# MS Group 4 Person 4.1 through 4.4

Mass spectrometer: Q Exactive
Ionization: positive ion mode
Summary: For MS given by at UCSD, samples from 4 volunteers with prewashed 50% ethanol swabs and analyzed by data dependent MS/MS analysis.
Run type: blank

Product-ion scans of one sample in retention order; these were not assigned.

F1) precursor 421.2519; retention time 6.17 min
357.2085 100
375.2184 52
358.2114 32
337.1827 20
355.1926 20
335.1729 20
339.1974 17
359.2090 17
377.2202 16
376.2220 13
189.0056 11
174.9922 9
173.0135 7
338.1889 7

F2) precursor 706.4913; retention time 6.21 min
495.2646 100
607.3901 53
551.3295 53
439.2030 50
663.4514 47
383.1398 25
496.2777 24
552.3410 16
89.0608 14
664.4629 12
440.2137 9
117.0924 7
85.1023 6
133.0869 5

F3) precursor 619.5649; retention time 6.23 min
619.5645 100
89.0612 4
87.0451 4
255.7305 3
130.1036 3
391.2675 3
133.0873 3
182.8201 3
460.2714 3

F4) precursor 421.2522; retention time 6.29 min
357.2078 100
375.2179 58
335.1731 37
337.1887 32
358.2179 30
355.1990 23
376.2287 23
149.0249 22
359.2178 21
356.2043 19
339.2028 11
89.0607 11
377.2227 8
85.1026 8

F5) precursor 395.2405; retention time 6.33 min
395.2411 100
354.3722 60
349.2411 39
81.0712 17
109.1021 15
349.1951 15
189.0086 11
85.0772 9
83.0867 9
355.1964 8
95.0869 7
331.1839 7
177.0064 6
303.2328 6

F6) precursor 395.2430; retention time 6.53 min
395.2414 100
349.2408 43
349.1965 13
189.0076 11
112.0885 9
331.1833 9
303.2322 8
110.0723 7
109.1025 7
151.0995 7
351.1883 7
81.0712 6
85.0771 6
123.1177 5

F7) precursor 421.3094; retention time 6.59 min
421.3097 100
365.2470 17
366.2507 5
309.1842 4
357.2147 1
359.2133 1

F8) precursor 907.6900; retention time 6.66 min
229.0012 100
601.4864 81
433.2969 62
602.4889 55
214.9891 43
213.0095 37
171.0141 31
233.0002 29
197.0144 27
247.0160 25
230.0055 20
325.0815 19
198.9944 19
254.9674 19

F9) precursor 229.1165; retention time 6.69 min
188.1082 100
187.0979 38
147.0683 37
189.1132 19
149.0841 16
188.0936 15
147.0806 15
148.0886 13
161.0822 10
122.0729 10
106.0405 9
130.9670 8
110.0727 8
81.0460 8

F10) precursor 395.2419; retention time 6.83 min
395.2404 100
349.2406 35
303.2334 15
349.1946 14
331.1821 8
174.9912 7
350.2428 7
110.0725 6
230.1679 5
173.0121 5
85.0773 5
332.1884 5
271.1907 4
129.8686 4

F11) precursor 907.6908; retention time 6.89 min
229.0013 100
601.4864 72
433.2982 64
602.4899 47
213.0063 37
214.9856 36
434.3084 24
247.0157 21
171.0164 21
232.9998 20
198.9937 19
230.0055 19
283.0894 17
307.2170 16

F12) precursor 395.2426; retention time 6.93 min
395.2403 100
349.2406 50
349.1955 17
331.1804 15
189.0072 9
303.2335 6
173.0121 6
350.2412 6
110.0725 6
85.0772 5
379.2701 5
112.0877 5
174.9925 5
177.0075 5
